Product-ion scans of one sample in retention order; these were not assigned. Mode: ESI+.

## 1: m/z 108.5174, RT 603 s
77.999 | 10% / 78.992 | 2% / 84.002 | 4% / 86.008 | 7% / 87.004 | 83% / 88.005 | 5% / 88.953 | 2% / 89.996 | 3% / 95.013 | 6% / 96.009 | 100% /
97.010 | 20% / 98.014 | 18% / 99.011 | 4% / 100.009 | 3% / 105.014 | 10% / 105.978 | 2% / 106.013 | 17%

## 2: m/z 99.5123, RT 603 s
79.000 | 4% / 87.004 | 11% / 88.005 | 30% / 89.005 | 3% / 90.946 | 3% / 92.947 | 2% / 96.011 | 14% / 97.009 | 100% / 98.009 | 10%

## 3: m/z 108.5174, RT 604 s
78.000 | 7% / 86.007 | 11% / 87.004 | 68% / 95.011 | 5% / 96.009 | 100% / 97.011 | 10% / 99.946 | 3% / 105.013 | 10% / 106.015 | 6%

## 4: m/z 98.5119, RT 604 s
77.995 | 4% / 79.001 | 4% / 86.006 | 3% / 87.004 | 100% / 88.004 | 18% / 88.022 | 3% / 88.952 | 2% / 90.948 | 9% / 95.011 | 7% / 96.008 | 81% /
97.010 | 39%

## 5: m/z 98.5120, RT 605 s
76.998 | 2% / 77.995 | 3% / 86.006 | 4% / 87.004 | 82% / 88.007 | 9% / 90.949 | 7% / 95.011 | 8% / 96.009 | 100% / 97.010 | 5%

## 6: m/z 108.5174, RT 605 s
77.997 | 6% / 86.006 | 13% / 87.004 | 100% / 90.946 | 2% / 95.012 | 15% / 96.009 | 98% / 97.007 | 3% / 105.013 | 10%

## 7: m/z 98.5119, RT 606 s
86.006 | 5% / 87.005 | 79% / 88.006 | 3% / 90.948 | 3% / 95.011 | 9% / 96.010 | 100% / 97.012 | 8%

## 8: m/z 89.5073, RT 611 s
77.999 | 4% / 86.007 | 3% / 87.004 | 100%

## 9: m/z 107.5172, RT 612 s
77.003 | 8% / 77.997 | 8% / 79.052 | 8% / 86.006 | 100% / 87.004 | 22% / 87.040 | 10% / 88.933 | 5% / 90.947 | 11% / 95.011 | 39% / 96.010 | 87% /
97.913 | 10% / 99.907 | 5% / 100.107 | 6% / 104.017 | 8% / 105.019 | 10% / 105.032 | 12%

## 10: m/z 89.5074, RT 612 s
77.999 | 8% / 86.006 | 6% / 87.004 | 100%

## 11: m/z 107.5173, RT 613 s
77.002 | 24% / 86.007 | 57% / 87.003 | 100% / 88.929 | 9% / 90.948 | 10% / 95.012 | 94% / 96.009 | 63% / 97.951 | 11% / 99.948 | 14% / 104.016 | 15%

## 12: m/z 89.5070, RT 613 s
78.000 | 6% / 86.006 | 8% / 87.004 | 100%

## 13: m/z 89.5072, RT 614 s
77.999 | 5% / 86.007 | 8% / 87.004 | 100%

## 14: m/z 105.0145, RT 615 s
79.042 | 82% / 99.027 | 100%

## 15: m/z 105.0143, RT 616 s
79.050 | 100% / 88.928 | 40%

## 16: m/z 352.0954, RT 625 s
112.958 | 5% / 118.944 | 6% / 125.071 | 7% / 130.959 | 5% / 133.039 | 7% / 160.003 | 11% / 166.121 | 7% / 176.984 | 7% / 181.134 | 7% / 185.009 | 7% /
190.995 | 6% / 200.994 | 6% / 209.152 | 6% / 220.002 | 6% / 226.999 | 6% / 240.060 | 5% / 243.051 | 5% / 249.861 | 7% / 252.893 | 5% / 257.999 | 8% /
261.013 | 7% / 264.919 | 5% / 265.081 | 5% / 268.085 | 6% / 283.038 | 7% / 285.089 | 21% / 287.032 | 13% / 288.877 | 6% / 306.110 | 8% / 311.070 | 26% /
316.959 | 8% / 327.088 | 10% / 329.081 | 100% / 330.087 | 10% / 331.104 | 17% / 347.090 | 10%

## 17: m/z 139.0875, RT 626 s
88.953 | 5% / 90.949 | 2% / 96.972 | 5% / 97.063 | 3% / 99.948 | 16% / 102.944 | 5% / 105.929 | 3% / 108.068 | 16% / 108.958 | 6% / 109.071 | 12% /
110.089 | 4% / 113.962 | 8% / 114.029 | 4% / 116.968 | 6% / 117.838 | 2% / 117.931 | 3% / 118.944 | 7% / 120.043 | 3% / 121.077 | 15% / 122.961 | 6% /
126.937 | 3% / 128.940 | 2% / 128.948 | 3% / 129.980 | 3% / 131.978 | 6% / 133.956 | 5% / 139.088 | 100%

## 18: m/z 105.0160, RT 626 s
79.054 | 100% / 97.010 | 57% / 100.485 | 67%

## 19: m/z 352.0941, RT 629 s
91.050 | 7% / 99.950 | 8% / 119.953 | 7% / 124.082 | 8% / 141.993 | 7% / 153.062 | 14% / 168.135 | 11% / 169.007 | 9% / 169.992 | 7% / 181.134 | 14% /
184.986 | 7% / 189.980 | 11% / 210.095 | 9% / 226.891 | 7% / 245.001 | 8% / 265.031 | 8% / 269.086 | 7% / 277.812 | 9% / 281.073 | 9% / 283.044 | 8% /
283.073 | 9% / 285.091 | 20% / 289.051 | 11% / 292.262 | 9% / 299.064 | 11% / 307.039 | 8% / 307.236 | 7% / 316.066 | 8% / 325.084 | 13% / 326.847 | 8% /
329.019 | 14% / 329.076 | 100% / 330.073 | 8% / 331.096 | 11% / 338.210 | 8% / 348.932 | 9%

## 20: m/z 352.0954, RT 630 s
98.046 | 10% / 125.070 | 7% / 139.982 | 8% / 142.944 | 10% / 156.008 | 9% / 158.971 | 8% / 160.000 | 7% / 168.018 | 9% / 171.966 | 7% / 184.987 | 9% /
193.134 | 7% / 199.886 | 8% / 209.898 | 9% / 211.143 | 9% / 233.128 | 10% / 245.025 | 9% / 255.067 | 10% / 275.869 | 8% / 281.038 | 11% / 281.988 | 7% /
282.091 | 7% / 283.053 | 7% / 285.092 | 20% / 299.033 | 14% / 301.088 | 14% / 307.896 | 7% / 311.049 | 7% / 311.078 | 8% / 312.069 | 9% / 321.884 | 7% /
327.872 | 12% / 328.078 | 12% / 329.030 | 7% / 329.077 | 100% / 330.073 | 13% / 350.094 | 8%

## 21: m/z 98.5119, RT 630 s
78.002 | 12% / 86.006 | 4% / 87.004 | 91% / 94.991 | 5% / 95.014 | 8% / 96.010 | 100%

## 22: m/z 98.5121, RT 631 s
77.999 | 16% / 86.003 | 6% / 87.004 | 99% / 88.953 | 10% / 89.004 | 6% / 90.925 | 3% / 90.952 | 9% / 96.009 | 100%

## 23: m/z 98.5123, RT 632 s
77.998 | 4% / 86.006 | 6% / 87.004 | 50% / 87.090 | 4% / 90.931 | 4% / 90.949 | 5% / 95.011 | 4% / 96.009 | 100% / 97.008 | 4%

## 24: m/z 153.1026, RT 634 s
95.057 | 7% / 109.030 | 7% / 111.967 | 10% / 112.075 | 7% / 123.092 | 12% / 124.084 | 7% / 131.962 | 12% / 133.030 | 4% / 135.093 | 44% / 142.970 | 5% /
153.104 | 100%

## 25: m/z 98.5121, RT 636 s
77.995 | 15% / 82.997 | 8% / 87.002 | 37% / 88.952 | 6% / 96.009 | 100%

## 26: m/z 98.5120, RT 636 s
78.002 | 15% / 87.004 | 100% / 96.009 | 84% / 97.008 | 3%

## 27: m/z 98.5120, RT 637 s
87.004 | 83% / 90.948 | 4% / 95.015 | 8% / 96.009 | 100% / 97.010 | 6%

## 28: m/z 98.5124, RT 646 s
77.996 | 10% / 82.995 | 8% / 87.004 | 57% / 88.001 | 11% / 95.011 | 21% / 96.009 | 100%

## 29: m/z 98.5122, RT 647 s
80.972 | 9% / 87.005 | 100% / 96.008 | 39% / 97.009 | 9%

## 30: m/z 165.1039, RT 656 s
84.958 | 19% / 102.971 | 10% / 120.980 | 18% / 121.026 | 6% / 122.082 | 9% / 123.091 | 14% / 131.044 | 14% / 133.937 | 6% / 136.953 | 9% / 138.057 | 7% /
139.126 | 9% / 143.965 | 8% / 143.999 | 8% / 146.017 | 8% / 148.073 | 4% / 162.008 | 6% / 165.104 | 100%

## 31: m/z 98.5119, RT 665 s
87.004 | 100% / 95.010 | 14% / 95.997 | 19% / 96.011 | 62%

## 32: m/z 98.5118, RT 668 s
87.006 | 100% / 95.012 | 12% / 96.010 | 51% / 97.011 | 16%

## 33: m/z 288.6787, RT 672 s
80.947 | 4% / 83.060 | 9% / 86.095 | 26% / 106.069 | 3% / 110.071 | 93% / 111.073 | 4% / 116.070 | 100% / 136.089 | 4% / 149.038 | 3% / 153.932 | 4% /
155.098 | 4% / 161.111 | 17% / 178.133 | 9% / 179.128 | 5% / 182.165 | 3% / 183.137 | 6% / 188.064 | 3% / 189.004 | 5% / 193.878 | 5% / 223.071 | 3% /
223.090 | 5% / 223.127 | 5% / 223.156 | 50% / 224.157 | 5% / 224.944 | 3% / 229.095 | 4% / 246.132 | 4% / 246.975 | 3% / 251.149 | 65% / 252.154 | 12% /
253.020 | 3% / 255.115 | 4% / 269.117 | 6% / 284.086 | 4% / 286.014 | 4% / 287.060 | 3%

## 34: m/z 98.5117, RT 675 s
78.003 | 7% / 87.004 | 95% / 88.952 | 4% / 90.954 | 7% / 96.009 | 100%

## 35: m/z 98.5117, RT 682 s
87.003 | 100% / 87.504 | 12% / 96.009 | 85% / 98.511 | 25%

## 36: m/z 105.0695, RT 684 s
79.055 | 24% / 79.069 | 12% / 81.034 | 7% / 95.042 | 6% / 97.006 | 9% / 103.055 | 8% / 105.068 | 100%

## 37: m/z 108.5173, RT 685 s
85.002 | 14% / 86.006 | 26% / 87.005 | 100% / 95.008 | 5% / 96.009 | 60% / 99.953 | 14% / 100.940 | 6% / 105.013 | 16% / 106.016 | 12%

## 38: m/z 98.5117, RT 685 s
86.918 | 5% / 87.004 | 68% / 90.951 | 8% / 96.009 | 100%

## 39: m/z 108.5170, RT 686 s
82.992 | 4% / 86.007 | 17% / 87.004 | 100% / 90.905 | 8% / 96.010 | 41% / 98.952 | 6% / 105.014 | 23%

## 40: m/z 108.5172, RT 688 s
77.996 | 18% / 86.009 | 24% / 87.004 | 100% / 89.931 | 6% / 91.009 | 26% / 96.008 | 59% / 97.009 | 29% / 99.951 | 7% / 100.103 | 9% / 105.012 | 10% /
106.014 | 15%

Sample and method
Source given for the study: Escherichia coli
Mass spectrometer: maXis 4G
This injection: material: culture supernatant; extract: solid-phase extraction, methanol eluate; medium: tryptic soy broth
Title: AMG Bloom Attack
